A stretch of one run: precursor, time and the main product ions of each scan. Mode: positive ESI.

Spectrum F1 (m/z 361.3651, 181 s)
>50%:
259.1304
15-50%:
176.9696	180.5816

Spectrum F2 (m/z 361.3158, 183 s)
>50%:
246.0986	347.1470
15-50%:
176.9697

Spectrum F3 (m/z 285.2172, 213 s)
>50%:
204.0879	270.1227
15-50%:
176.9696	236.1142	239.1406	252.1120

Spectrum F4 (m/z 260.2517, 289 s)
>50%:
214.1087
15-50%:
160.0978	182.0823	186.0772	210.0773	224.0931
4-15%:
152.0715	154.0872	180.0666	184.0979	196.0980	200.0929	212.0930	215.1121	242.1037
<4%:
164.0716	178.0509

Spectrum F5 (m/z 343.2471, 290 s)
>50%:
260.1144
4-15%:
182.0823	186.0772	215.1120
<4%:
261.1178

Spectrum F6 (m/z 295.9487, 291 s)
>50%:
260.1145
4-15%:
176.9696	182.0823

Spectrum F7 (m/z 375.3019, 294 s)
>50%:
299.1620
15-50%:
176.9696	260.1144	264.1609	285.2808	294.1564	331.1523

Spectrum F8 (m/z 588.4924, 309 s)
>50%:
520.1954	552.2219
15-50%:
170.0822	196.0824	295.1271	307.1309	488.1693	521.1985	553.2258
4-15%:
176.9697	194.1187	281.1512	294.1719	367.1521	570.2321

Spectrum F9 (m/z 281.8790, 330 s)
>50%:
236.1295
15-50%:
178.0873	191.1077	224.0931	263.1406	280.1560	280.1924
4-15%:
149.0970	176.9697	194.1188	237.1329	264.1248	280.1194

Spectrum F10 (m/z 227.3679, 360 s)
>50%:
209.1661
15-50%:
210.1695
4-15%:
176.9696	210.0775

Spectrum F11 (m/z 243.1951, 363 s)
>50%:
227.1768
15-50%:
149.0970	176.9697

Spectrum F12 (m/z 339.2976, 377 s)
>50%:
337.1413
4-15%:
305.1151	307.1306	319.1306	320.1148	320.1511	321.1099	321.1463	322.0937	322.1303	323.1256	324.1098	337.1779

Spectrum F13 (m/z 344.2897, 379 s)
>50%:
327.2033
15-50%:
177.1132
4-15%:
178.1166	221.1397	239.1504	283.1768	328.2067

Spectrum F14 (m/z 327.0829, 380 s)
>50%:
177.1132
15-50%:
176.9696	221.1397	239.1504	247.0979	265.1297	283.1767	307.1307	308.1147	310.1305	325.1412	325.1778

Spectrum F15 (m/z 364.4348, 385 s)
>50%:
316.2136	347.1623	349.1416	362.1617	362.1984
15-50%:
176.9697	182.1073	319.1310	331.1310	335.1261	347.1259	348.1457	362.1731

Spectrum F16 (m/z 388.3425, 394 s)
>50%:
371.2298
15-50%:
177.1132	372.2331
4-15%:
178.1165	221.1397	265.1662	283.1768	296.1511	310.1668	327.2034

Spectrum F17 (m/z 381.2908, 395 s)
>50%:
177.1133	365.1364	371.2298	379.1522	379.1884
15-50%:
176.9695	201.1651	221.1396	246.1868	265.1663	301.1089	337.0938	337.1300	347.1146	362.1258	363.1096	363.1208	363.1461	363.1572	364.1046	364.1410	365.0887	365.1252	365.1726	366.1205	366.1568	379.1967

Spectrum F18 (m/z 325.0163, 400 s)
>50%:
310.1542	323.1621
15-50%:
176.9697	266.1641	277.1200	279.1356	280.1197	291.1353	305.1514	306.0991	306.1356	307.1196	307.1308	308.1147	309.1464	323.1256	323.2065

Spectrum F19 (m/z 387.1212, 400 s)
>50%:
325.1778
4-15%:
176.9697	308.1145	321.0987	323.1147	324.1462	350.1255	351.1096	367.1050	368.1364	369.1202	371.1356	385.1627	385.1991

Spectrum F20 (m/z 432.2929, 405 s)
>50%:
415.2562
15-50%:
177.1132	416.2596
4-15%:
221.1397	265.1662	327.2033
<4%:
309.1925	371.2299

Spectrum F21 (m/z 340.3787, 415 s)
>50%:
322.2509
15-50%:
323.2542
4-15%:
161.1256	209.1661
<4%:
227.1768

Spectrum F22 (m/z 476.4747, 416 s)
>50%:
459.2826
15-50%:
322.2509	460.2859
4-15%:
153.0950	177.1132	221.1396	265.1661	371.2299
<4%:
309.1927	415.2560	461.2885

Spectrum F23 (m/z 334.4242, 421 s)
>50%:
167.1019	176.9696	301.1565	319.1306	332.1877
15-50%:
305.1147	317.1513

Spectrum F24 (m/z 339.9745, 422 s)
>50%:
203.1079	324.1699	338.1983
15-50%:
235.1343	321.1350	321.1462	322.1305	322.1667	323.1144	323.1256	324.1459	338.1255	338.1617	338.2344
4-15%:
207.1392	251.1407	261.1137	275.0929	277.1087	280.1559	305.1038	306.1352	307.1308	320.1512	323.1620	324.1096	325.1732	338.1733

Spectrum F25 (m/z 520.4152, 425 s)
>50%:
503.3091
15-50%:
504.3126
4-15%:
177.1132	221.1397	397.1630	428.1577	505.3148
<4%:
265.1663	411.1313	426.1788	430.1738	454.1737	518.2162

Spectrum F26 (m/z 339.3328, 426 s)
>50%:
203.1078	322.1304	324.1699	337.1414	337.1779
15-50%:
176.9697	235.1343	277.1087	293.1040	303.1245	305.1039	305.1151	307.1306	308.1146	319.1307	320.1147	321.0986	321.1351	321.1464	322.0939	322.1670	323.1143	324.1099	324.1462	337.2218

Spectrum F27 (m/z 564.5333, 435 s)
>50%:
547.3356
15-50%:
548.3390
4-15%:
177.1132	188.1219	221.1397	385.1519	395.1364	411.1311	549.3414
<4%:
176.9696	265.1663	336.2189	386.1830	397.1519	398.1836	409.1632	428.1582	437.1465	443.1583

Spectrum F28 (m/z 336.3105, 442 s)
>50%:
168.0890
15-50%:
224.1519	334.2032
4-15%:
169.0924	176.9696	317.1150	319.1306	320.1147	321.0988	321.1352	321.1465	334.1669
<4%:
319.1194

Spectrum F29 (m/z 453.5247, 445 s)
>50%:
435.3356
15-50%:
151.1162	322.2509	436.3390
4-15%:
227.1754
<4%:
323.2542	437.1468	451.1742

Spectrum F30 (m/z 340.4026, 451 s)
>50%:
280.1560
15-50%:
170.0890	175.1128	203.1079	247.0982	248.1295	262.1454	277.1087	290.1403	293.1038	305.1036	307.1195	307.1308	308.1511	321.0989	321.1353	321.1464	322.1303	322.1666	323.1145	324.1095	324.1463	324.1573	325.1301	338.1255	338.1616	338.1981	338.2346

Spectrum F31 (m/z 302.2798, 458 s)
>50%:
172.1342
15-50%:
176.9696	245.1298	300.1977

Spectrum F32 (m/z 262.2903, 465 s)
>50%:
217.0985	220.0730	234.1252
4-15%:
173.1084	199.0878	202.0623	216.1145	218.1019	221.0764	235.1285	244.1096

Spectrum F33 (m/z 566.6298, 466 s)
>50%:
262.1202
15-50%:
217.0985	220.0730	234.1251
4-15%:
263.1235
<4%:
216.1145

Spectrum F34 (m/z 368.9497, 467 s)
>50%:
262.1202
15-50%:
263.1236
4-15%:
220.0730	234.1252

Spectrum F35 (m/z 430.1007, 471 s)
>50%:
216.1243	344.2453
15-50%:
379.1412	393.1202	393.1567	395.1360	397.1151	397.1517	411.1310	411.1673	413.1468	428.1573	428.1935
4-15%:
172.1227	176.9696	363.1096	365.1253	367.1409	369.1207	375.1458	377.1252	383.1360	395.1726	410.1467	412.1628	415.1619	428.2303	428.2462

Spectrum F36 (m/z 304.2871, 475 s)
>50%:
182.1187
4-15%:
183.1221
<4%:
152.0783

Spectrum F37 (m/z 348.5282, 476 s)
>50%:
182.1186
15-50%:
183.1220
4-15%:
174.1098	176.9696	257.1187	287.1295	303.1245	315.1247	316.1927	317.8967	319.1306	331.1196	333.1351	346.2033	346.2397

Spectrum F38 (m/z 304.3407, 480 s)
>50%:
182.1187
4-15%:
183.1220
<4%:
152.0782

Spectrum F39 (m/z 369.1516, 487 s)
>50%:
302.2133
4-15%:
151.1066	261.1137	287.1294	289.1087	291.1244	302.2090	303.1246	305.1402	307.1195	321.0987	321.1352	323.1144	331.1196	333.1352	335.1145	335.1509	337.1301	338.1257	349.1304	350.1257	350.1622	351.1094	351.1461	352.1413	353.1252	353.1615	367.1521

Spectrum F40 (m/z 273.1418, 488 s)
>50%:
176.9697	271.1532

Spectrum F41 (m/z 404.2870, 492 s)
>50%:
367.1409	369.1203	369.1568	385.1515	387.1459	389.1252	389.1616	402.2295
15-50%:
176.9696	202.1231	339.1461	343.1198	361.1301	371.1509	387.1308	388.1407	402.1942	402.2661	404.2817

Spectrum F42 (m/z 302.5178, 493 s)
>50%:
176.9697

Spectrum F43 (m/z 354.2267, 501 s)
>50%:
294.1718
15-50%:
203.1079	235.1343	262.1454	295.1751	301.0724	302.0758	308.1875	322.1668
4-15%:
155.1076	175.1128	177.0968	207.1392	230.1189	233.1187	245.1187	261.1138	263.1487	289.1088	291.1244	307.1195	321.1352	335.1145	335.1509	336.1461	337.1302	339.1457	352.2503

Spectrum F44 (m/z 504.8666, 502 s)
>50%:
301.0725
15-50%:
203.1079
4-15%:
294.1716	469.1725	487.1632	489.1413	489.1778	503.2061

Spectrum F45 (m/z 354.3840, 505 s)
>50%:
294.1718
15-50%:
203.1079	235.1343	262.1454	295.1752	322.1669
4-15%:
155.1076	175.1128	177.0969	200.1446	202.1238	207.1393	226.1088	230.1190	233.1186	263.1489	277.1088	289.1086	290.1404	291.1246	319.1196	321.1353	335.1145	335.1510	337.1303	337.1667	339.1460	352.2505

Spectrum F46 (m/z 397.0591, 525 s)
>50%:
297.2555	363.1461	379.1410	381.1567
15-50%:
303.1246	317.1405	319.1195	331.1193	331.1561	333.1353	335.1148	335.1510	337.1302	345.1352	347.1146	349.1303	351.1461	359.1512	361.1304	361.1666	363.1099	365.1253	365.1620	377.1253	377.1617	379.1774	381.1200	395.1725

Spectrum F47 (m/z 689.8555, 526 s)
>50%:
229.7912	397.2723
15-50%:
176.9697	230.1255	455.1941

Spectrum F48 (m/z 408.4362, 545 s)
>50%:
375.1462	389.1618	391.1411	391.1775	393.1567
15-50%:
329.1403	331.1198	333.1353	343.1196	343.1561	345.1354	345.1717	347.1510	357.1353	361.1302	361.1667	363.1461	371.1512	373.1304	373.1667	375.1824	377.1252	377.1613	392.1725	393.1204	393.1929	395.1724	397.1883

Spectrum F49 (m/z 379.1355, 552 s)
>50%:
316.2290
15-50%:
361.1666	363.1459
4-15%:
257.1187	285.1137	287.1293	289.1452	299.1297	301.1088	301.1452	303.1245	315.1612	317.1404	317.1766	319.1556	321.1351	331.1198	333.1353	333.1715	335.1508	343.1559	345.1354	345.1717	347.1509	359.1507	361.1302	363.1822	377.1621

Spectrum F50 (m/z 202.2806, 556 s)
>50%:
170.1186
15-50%:
152.1079	153.0919
4-15%:
171.1219
<4%:
153.1113

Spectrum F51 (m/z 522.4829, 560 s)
>50%:
174.1163	409.1883	425.1832	427.1629	439.1991	487.1994	489.1784	489.2148	503.1943	505.2096	507.1888	507.2253
15-50%:
363.1460	365.1620	367.1776	385.1518	391.1411	397.1880	407.1722	412.1990	433.1882	461.1829	475.1628	485.1832	487.1631	503.1587	505.1731	520.2201

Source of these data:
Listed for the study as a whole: Synechococcus, environmental samples
Instrument: solariX
Study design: Interlaboratory study of marine dissolved organic matter and algae extracts analysed by LC-MS. Samples A (with 5, 15 and 45 M additions or dilutions) and M are run in triplicate alongside a blank and a QC.
Preparation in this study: Solid-phase extraction of DOM (PPL), LC-MS/MS in positive mode on a solariX instrument.
Sample: method: positive mode MS2, solariX; material: marine dissolved organic matter extract
Study: DOM Interlab-LCMS 2021- Lab 023
